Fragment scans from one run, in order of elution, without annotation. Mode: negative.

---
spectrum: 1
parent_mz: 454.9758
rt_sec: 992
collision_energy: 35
m_z: [320.9908, 383.1792, 351.1201]
int: [999, 86, 21]

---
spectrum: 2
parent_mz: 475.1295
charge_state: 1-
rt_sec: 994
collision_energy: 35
m_z: [457.0167, 133.0248, 385.1146, 455.1241, 369.0386, 341.1095, 412.9984, 190.9184, 329.1215, 439.2111, 252.8474, 321.3499, 386.7832, 431.0418]
int: [999, 722, 515, 348, 183, 136, 109, 77, 62, 62, 46, 46, 35, 31]

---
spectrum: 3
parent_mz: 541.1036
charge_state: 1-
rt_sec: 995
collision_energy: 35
m_z: [198.8276, 497.0712, 349.1627, 394.9974, 523.0508, 154.9963, 443.0938, 297.0835, 488.4464, 395.9548, 412.1133, 494.7045, 425.1719, 332.8538]
int: [999, 190, 141, 127, 124, 112, 96, 79, 59, 53, 46, 44, 38, 28]

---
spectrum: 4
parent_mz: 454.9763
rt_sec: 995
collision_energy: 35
m_z: [320.9670, 383.1912, 394.9928, 350.9641]
int: [999, 120, 30, 26]

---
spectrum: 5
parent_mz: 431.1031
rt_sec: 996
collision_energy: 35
m_z: [341.2443, 284.8734, 343.1020, 413.2188, 315.2433, 239.1208, 387.1047, 271.9802, 327.0319, 411.0824, 259.0903, 385.1809, 332.9944]
int: [999, 302, 238, 121, 99, 80, 77, 71, 67, 61, 51, 42, 26]

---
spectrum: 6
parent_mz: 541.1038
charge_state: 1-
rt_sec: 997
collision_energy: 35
m_z: [199.0573, 349.0751, 503.3626, 361.0134, 513.2979, 407.0651, 495.0130, 333.1013, 450.9159, 523.2682, 452.7798, 360.2567, 343.1750]
int: [999, 708, 590, 581, 336, 295, 235, 196, 165, 96, 76, 72, 56]

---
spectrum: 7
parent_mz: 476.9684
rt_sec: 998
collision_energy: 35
m_z: [305.0556, 343.0161, 397.2313, 432.7806, 459.0247, 389.0750, 321.0002, 341.9543, 387.0500, 390.2630, 410.3275, 328.8176, 133.9515, 356.2833]
int: [999, 480, 171, 145, 141, 105, 67, 50, 31, 26, 25, 23, 23, 21]

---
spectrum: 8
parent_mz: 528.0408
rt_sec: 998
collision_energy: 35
m_z: [245.9862, 484.0317, 396.2332, 365.8320, 202.0471, 348.0870, 466.0156, 378.1300, 294.3657, 393.8839, 468.0754, 322.1179, 258.1715, 285.9404, 304.1342, 306.0472, 469.2680, 273.8322, 172.0859]
int: [999, 961, 936, 185, 146, 145, 142, 80, 63, 60, 54, 41, 39, 37, 35, 35, 35, 26, 24]

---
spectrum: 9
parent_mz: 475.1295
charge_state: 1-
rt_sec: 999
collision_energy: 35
m_z: [341.7579, 457.8320, 371.1042, 430.3833, 378.1504, 298.1649, 371.9587, 308.2692, 356.3046, 306.2467, 364.1251, 191.0694, 389.1873, 300.3304, 291.0633, 278.1459, 359.3121, 385.2389]
int: [999, 833, 593, 387, 368, 276, 243, 235, 209, 176, 170, 161, 161, 135, 128, 128, 126, 96]

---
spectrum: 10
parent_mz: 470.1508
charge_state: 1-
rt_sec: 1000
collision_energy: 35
m_z: [341.2166, 426.2192, 379.9141, 452.0929]
int: [999, 37, 27, 27]

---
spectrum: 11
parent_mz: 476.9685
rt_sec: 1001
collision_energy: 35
m_z: [305.0889, 343.0688, 432.9503, 459.1612, 378.9979, 240.8301, 397.1289, 306.1748, 389.3677, 256.1680, 372.0591, 385.9326, 348.8192, 431.1279, 373.2170, 272.2284]
int: [999, 854, 97, 81, 56, 55, 55, 50, 47, 43, 42, 40, 30, 30, 25, 23]

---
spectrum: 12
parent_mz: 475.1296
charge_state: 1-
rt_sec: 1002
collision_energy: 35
m_z: [341.9307, 457.8100, 389.1095, 429.9419, 458.4103, 297.9629, 329.0829, 387.9001, 306.0233, 346.9687]
int: [999, 653, 497, 456, 417, 190, 158, 139, 90, 58]

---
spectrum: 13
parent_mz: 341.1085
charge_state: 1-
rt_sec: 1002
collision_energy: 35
m_z: [178.9873, 142.9901, 112.8571, 160.9872, 297.0943, 118.8985, 101.0037, 148.9527, 280.9590, 131.0362]
int: [999, 203, 182, 162, 152, 143, 77, 53, 42, 20]

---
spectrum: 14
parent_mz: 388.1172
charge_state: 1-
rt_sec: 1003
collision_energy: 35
m_z: [342.2128, 341.3126]
int: [999, 106]

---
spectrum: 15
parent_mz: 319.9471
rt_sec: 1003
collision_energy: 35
m_z: [275.8820, 302.0958, 257.8513, 229.7677, 254.2095, 185.9690, 301.0076, 259.9787, 272.1819, 213.8206, 259.0320, 191.0997]
int: [999, 159, 153, 105, 84, 72, 66, 55, 52, 49, 47, 32]

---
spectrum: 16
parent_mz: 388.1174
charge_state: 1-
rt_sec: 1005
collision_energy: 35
m_z: [342.2139, 341.1906]
int: [999, 104]

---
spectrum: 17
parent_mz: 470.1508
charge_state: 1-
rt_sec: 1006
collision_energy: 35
m_z: [424.9633, 342.1860, 341.0975, 387.0892, 367.0721, 381.1220, 426.4465, 338.7260, 305.1944, 336.8400, 320.1266]
int: [999, 533, 469, 389, 96, 68, 42, 31, 28, 23, 21]

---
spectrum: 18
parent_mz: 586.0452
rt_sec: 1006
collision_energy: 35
m_z: [452.1933, 482.1731, 568.2066, 396.0207, 304.0829, 405.9888, 424.0266, 199.9469, 412.1185, 498.1686, 333.9147, 542.2358, 386.9012, 229.8657, 385.2459, 285.7058, 318.1059, 346.3176, 393.7542, 261.7862, 316.2224, 414.4220]
int: [999, 891, 890, 871, 845, 488, 462, 409, 349, 349, 288, 173, 155, 147, 135, 115, 110, 103, 78, 65, 53, 48]

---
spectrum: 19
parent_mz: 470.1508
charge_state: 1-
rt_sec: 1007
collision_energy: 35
m_z: [425.0237, 342.1813, 341.1113, 386.9491, 337.0471, 366.9655, 452.9751, 449.6974, 291.0486, 410.9602, 374.7845, 396.7146]
int: [999, 718, 611, 487, 86, 63, 43, 25, 25, 23, 20, 20]

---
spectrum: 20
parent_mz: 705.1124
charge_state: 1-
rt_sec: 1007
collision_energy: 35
m_z: [362.9926, 512.9128, 643.4145, 572.9233]
int: [999, 660, 266, 54]

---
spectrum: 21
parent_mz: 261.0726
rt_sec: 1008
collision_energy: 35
m_z: [243.0416, 133.0338, 175.0100, 225.0959]
int: [999, 60, 39, 34]

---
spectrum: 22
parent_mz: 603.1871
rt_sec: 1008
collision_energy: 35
m_z: [523.1653, 304.0652, 559.1015, 543.3203, 531.1924, 513.0458, 413.0933, 466.4586, 585.5357, 511.8782]
int: [999, 609, 604, 463, 412, 400, 312, 263, 238, 163]

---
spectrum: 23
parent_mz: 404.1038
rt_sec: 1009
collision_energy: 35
m_z: [359.9289, 388.3431, 247.9534, 300.1736, 248.9844, 191.0988, 306.1039, 358.3790, 385.2836, 309.9186, 269.9362, 365.1909, 314.0422, 316.1728]
int: [999, 842, 651, 625, 453, 400, 357, 281, 259, 209, 199, 197, 152, 120]

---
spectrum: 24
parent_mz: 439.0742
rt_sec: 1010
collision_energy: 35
m_z: [305.0561, 334.9867, 276.8601, 341.0814, 376.9998, 190.8289, 420.9777, 239.0656, 303.0324, 303.7336, 301.0853]
int: [999, 130, 119, 100, 56, 56, 40, 40, 33, 24, 21]

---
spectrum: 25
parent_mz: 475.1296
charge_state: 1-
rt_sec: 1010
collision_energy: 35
m_z: [305.0073, 342.8766, 397.1490, 459.1203, 433.0337, 389.0372, 379.0158, 385.1748, 341.1981, 352.9629, 387.1450, 404.9724, 414.9391, 191.1105, 271.2131]
int: [999, 818, 250, 232, 156, 147, 94, 79, 56, 47, 39, 39, 23, 23, 22]

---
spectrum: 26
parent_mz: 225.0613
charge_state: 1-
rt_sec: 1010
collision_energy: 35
m_z: [179.0246, 127.9766, 152.9802, 207.0157, 168.8320]
int: [999, 204, 40, 36, 23]

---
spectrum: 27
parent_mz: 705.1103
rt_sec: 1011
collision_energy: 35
m_z: [363.1304, 512.9866, 685.7917, 259.0635, 345.1289, 668.8732, 453.4568, 521.4754, 570.9370, 687.2478, 533.4427, 584.8976, 420.3914]
int: [999, 869, 789, 745, 742, 645, 458, 309, 307, 205, 155, 125, 107]

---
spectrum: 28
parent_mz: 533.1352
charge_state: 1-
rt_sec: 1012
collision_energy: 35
m_z: [228.9796, 489.2225, 408.9198, 343.0067, 513.0547, 486.7551, 515.0121, 454.1435, 428.7842]
int: [999, 860, 597, 556, 502, 439, 331, 255, 127]

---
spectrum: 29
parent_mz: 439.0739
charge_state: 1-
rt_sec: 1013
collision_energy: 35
m_z: [305.0718, 297.3146, 335.1267, 377.0139, 259.2683, 277.0796, 363.2110, 360.7730, 280.1146, 293.1024, 421.1282, 393.4583, 394.7708, 244.9229, 311.2472]
int: [999, 195, 178, 113, 99, 64, 52, 49, 44, 37, 36, 35, 32, 31, 25]

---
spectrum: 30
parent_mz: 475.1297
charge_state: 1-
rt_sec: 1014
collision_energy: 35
m_z: [342.9738, 305.0208, 459.2789, 389.0695, 387.0721, 397.2093, 413.2861, 347.9256, 191.2250, 155.2002, 430.8709, 285.3011, 133.9352, 272.0432]
int: [999, 530, 184, 118, 110, 76, 66, 44, 31, 29, 26, 24, 22, 21]

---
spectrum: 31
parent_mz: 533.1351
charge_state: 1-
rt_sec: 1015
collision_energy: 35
m_z: [398.7668, 497.6067, 514.8409, 313.1119]
int: [999, 999, 302, 240]

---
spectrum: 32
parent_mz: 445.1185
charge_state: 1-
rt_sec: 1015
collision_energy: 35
m_z: [341.1352, 426.9547, 316.0440, 354.8983, 310.8708, 313.0764, 365.1445, 417.0977, 425.3049, 322.9429, 262.8336, 409.3444, 347.2075, 356.8094, 271.0348, 399.1551, 349.2552, 400.7577, 257.1615, 424.4580, 329.3323, 351.9674]
int: [999, 908, 475, 269, 250, 210, 157, 145, 144, 137, 135, 128, 123, 115, 113, 105, 81, 77, 75, 75, 60, 60]

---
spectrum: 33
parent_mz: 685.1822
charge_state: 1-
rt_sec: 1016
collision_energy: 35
m_z: [667.1738, 625.2033, 343.0695, 521.2824, 581.2242, 539.1459, 363.1227, 303.2244, 344.9398, 556.2504, 479.3405, 321.1501, 216.8697]
int: [999, 189, 157, 129, 105, 90, 71, 68, 43, 28, 27, 27, 27]

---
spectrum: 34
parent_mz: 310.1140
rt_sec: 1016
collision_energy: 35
m_z: [128.0211, 292.0979, 266.2509, 264.1393]
int: [999, 82, 24, 21]

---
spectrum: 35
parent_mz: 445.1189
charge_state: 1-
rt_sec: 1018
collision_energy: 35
m_z: [426.9782, 341.0547, 316.1198, 355.2162, 314.7813, 312.9869, 349.0052, 311.1741, 356.0685, 366.9513, 382.9764, 298.9031, 237.0802, 252.9413, 312.0757, 249.1315, 149.8828, 352.0824, 330.0872]
int: [999, 915, 759, 274, 162, 139, 130, 111, 65, 55, 45, 44, 43, 42, 40, 34, 29, 27, 20]

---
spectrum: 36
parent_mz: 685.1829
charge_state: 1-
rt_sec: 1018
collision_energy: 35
m_z: [667.2266, 625.2124, 521.2397, 581.1660, 343.0329, 345.0839, 362.9114, 320.9944, 539.0610, 507.8019, 550.8899, 217.0793, 556.0153, 302.9901, 641.2806]
int: [999, 412, 255, 187, 187, 91, 62, 50, 50, 26, 26, 24, 23, 23, 23]

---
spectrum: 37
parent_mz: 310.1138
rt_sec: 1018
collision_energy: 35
m_z: [127.9367, 265.8475, 292.0058, 264.1357]
int: [999, 58, 31, 26]

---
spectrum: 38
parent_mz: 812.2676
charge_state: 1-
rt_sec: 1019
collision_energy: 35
m_z: [682.9040, 575.5315, 721.6865, 713.6782, 677.8755, 794.2053, 507.1688]
int: [999, 640, 605, 412, 384, 361, 303]

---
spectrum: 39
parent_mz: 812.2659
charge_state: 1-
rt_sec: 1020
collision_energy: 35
m_z: [677.9365, 470.0106, 326.4866, 714.0396]
int: [999, 843, 255, 161]

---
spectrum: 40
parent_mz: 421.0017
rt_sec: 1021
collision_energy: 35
m_z: [191.0122, 403.2044, 173.0055, 316.9777, 287.1071, 286.2260, 385.0620]
int: [999, 143, 47, 43, 28, 25, 24]

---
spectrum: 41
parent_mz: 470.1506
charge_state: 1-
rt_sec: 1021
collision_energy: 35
m_z: [343.1972, 341.2729, 342.1693, 426.1180, 429.2390, 368.2030, 310.1791, 454.1346, 208.0188, 338.0661]
int: [999, 753, 602, 150, 85, 58, 53, 41, 32, 22]

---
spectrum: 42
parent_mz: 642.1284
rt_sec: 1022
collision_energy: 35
m_z: [299.9849, 513.1901, 544.2839, 597.9464, 281.2413, 606.0237, 299.1558, 406.1450]
int: [999, 550, 214, 142, 105, 105, 69, 51]

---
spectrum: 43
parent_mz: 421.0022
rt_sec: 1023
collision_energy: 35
m_z: [191.0217, 402.9690, 172.9214, 316.9476, 287.0636, 340.9788]
int: [999, 107, 44, 41, 22, 21]

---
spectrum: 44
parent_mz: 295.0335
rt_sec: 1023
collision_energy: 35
m_z: [127.9389]
int: [999]

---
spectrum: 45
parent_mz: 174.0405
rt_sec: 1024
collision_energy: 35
m_z: [128.0793, 114.0380, 111.9777, 130.9290]
int: [999, 73, 57, 49]

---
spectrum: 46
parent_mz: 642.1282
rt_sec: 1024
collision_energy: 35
m_z: [299.1541, 512.6551, 299.9355, 598.2162, 578.1821, 373.9042, 551.9903, 474.3430, 257.1757, 623.9776]
int: [999, 725, 723, 562, 419, 342, 287, 264, 159, 99]

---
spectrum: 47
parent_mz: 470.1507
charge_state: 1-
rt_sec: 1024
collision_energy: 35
m_z: [342.1612, 343.1667, 341.2346, 454.0358, 426.2507, 179.0830, 388.3077]
int: [999, 692, 639, 138, 40, 29, 26]

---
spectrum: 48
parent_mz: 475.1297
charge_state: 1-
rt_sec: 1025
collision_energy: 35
m_z: [457.1368, 371.0223, 413.0124, 346.3759, 428.7178, 283.2178, 385.1927, 452.5426, 456.4362, 132.9707, 345.1311, 394.9276, 431.0863, 383.0152, 241.0145, 309.3155, 329.2447, 247.2522, 344.0581, 314.1470, 306.8381]
int: [999, 816, 699, 664, 620, 355, 342, 268, 252, 155, 126, 122, 115, 111, 105, 99, 86, 84, 55, 50, 40]

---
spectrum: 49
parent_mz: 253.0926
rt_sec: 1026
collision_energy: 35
m_z: [207.1046, 234.9972, 165.1219, 133.0293, 86.9919, 167.0032, 223.1492, 192.9358, 235.9180, 143.8726, 193.9762, 209.0654, 181.0524, 127.0715, 96.8629, 210.7832, 120.8341, 147.0075]
int: [999, 250, 249, 218, 141, 137, 82, 75, 68, 67, 54, 44, 36, 35, 35, 31, 28, 27]

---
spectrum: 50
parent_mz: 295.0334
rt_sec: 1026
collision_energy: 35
m_z: [127.9086]
int: [999]

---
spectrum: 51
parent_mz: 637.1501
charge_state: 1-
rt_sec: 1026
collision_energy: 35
m_z: [295.0536, 470.1080, 590.9072, 503.1608, 445.2211]
int: [999, 62, 41, 36, 34]

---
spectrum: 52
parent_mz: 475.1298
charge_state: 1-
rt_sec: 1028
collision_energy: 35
m_z: [457.1425, 133.0659, 341.0147, 329.0039, 345.9504, 371.1847, 385.2786, 456.4872, 394.9796, 410.8444, 439.1618, 415.2160, 431.0981, 191.1700, 429.5026, 457.7635, 455.4580, 345.1154, 360.2726, 313.0490]
int: [999, 256, 230, 191, 189, 181, 169, 154, 143, 139, 120, 88, 80, 70, 66, 48, 45, 41, 35, 32]

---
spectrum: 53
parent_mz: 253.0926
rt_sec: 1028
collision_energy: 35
m_z: [207.0324, 208.9679, 235.0459, 166.9538, 161.0440, 74.8872, 136.9296, 179.1499, 165.1315, 129.9846, 121.0644, 162.9739]
int: [999, 318, 241, 194, 146, 130, 107, 95, 80, 71, 43, 27]

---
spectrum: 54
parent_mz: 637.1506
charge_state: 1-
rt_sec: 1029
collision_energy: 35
m_z: [295.1031, 508.0330, 557.1575, 190.8174]
int: [999, 96, 29, 23]

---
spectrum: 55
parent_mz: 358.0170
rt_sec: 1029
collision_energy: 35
m_z: [190.9612, 312.1014, 314.0998, 110.9578, 228.9414]
int: [999, 61, 39, 33, 29]

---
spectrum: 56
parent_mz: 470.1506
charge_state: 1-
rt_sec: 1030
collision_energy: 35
m_z: [341.2287]
int: [999]

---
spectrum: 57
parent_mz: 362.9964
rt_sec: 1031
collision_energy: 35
m_z: [191.0575, 110.9773, 345.0782, 133.0855]
int: [999, 55, 22, 20]

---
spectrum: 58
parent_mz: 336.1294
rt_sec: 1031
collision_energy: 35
m_z: [127.9462, 290.2076, 277.3412, 272.2834, 243.7766, 292.1891, 247.7664, 264.0891, 282.0517]
int: [999, 616, 142, 133, 114, 90, 67, 54, 23]

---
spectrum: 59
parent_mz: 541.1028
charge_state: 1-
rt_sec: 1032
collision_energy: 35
m_z: [198.9276, 349.1353, 443.1599, 228.9436, 453.0742, 497.0045, 361.3671, 155.0206, 523.0418]
int: [999, 774, 734, 514, 398, 315, 300, 206, 157]

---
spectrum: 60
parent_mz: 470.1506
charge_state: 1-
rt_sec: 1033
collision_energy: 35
m_z: [341.1379]
int: [999]

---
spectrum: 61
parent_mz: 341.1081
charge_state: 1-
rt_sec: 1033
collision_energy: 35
m_z: [179.0293, 295.0863, 112.9829, 143.0687, 161.0320, 297.1629, 119.0046, 100.9935, 130.8832, 323.1882, 280.7955, 212.0968, 263.1824, 149.0001, 268.9496, 326.2267, 204.8931]
int: [999, 864, 270, 258, 239, 221, 131, 107, 95, 90, 62, 47, 46, 36, 25, 20, 20]

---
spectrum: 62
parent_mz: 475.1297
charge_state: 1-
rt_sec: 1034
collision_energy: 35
m_z: [347.0688, 429.8806, 457.9931, 306.2406, 431.4561, 281.8878, 342.1564, 378.2620, 327.1860, 325.3896, 386.1066, 426.2784, 314.9302, 354.2125, 372.3863, 332.0457, 389.2431, 369.8607, 360.0773, 277.2702, 253.8980]
int: [999, 827, 743, 549, 548, 445, 433, 416, 360, 331, 310, 184, 146, 139, 122, 122, 108, 107, 98, 46, 40]

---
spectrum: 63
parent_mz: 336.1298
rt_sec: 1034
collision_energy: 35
m_z: [128.0018, 290.0060, 291.9933, 156.1578, 275.0300, 241.7337, 272.1844, 143.8206, 209.1046, 207.1973, 318.2012, 219.2647]
int: [999, 265, 100, 58, 54, 53, 49, 38, 31, 30, 30, 29]

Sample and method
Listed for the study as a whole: Petroselinum crispum, blank sample
Instrument: LTQ-FT (Thermo Fisher Scientific)
Run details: organism: Petroselinum crispum; tissue: root; cultivar: Paramount
Dataset: LC-MS analysis of parsley
Repository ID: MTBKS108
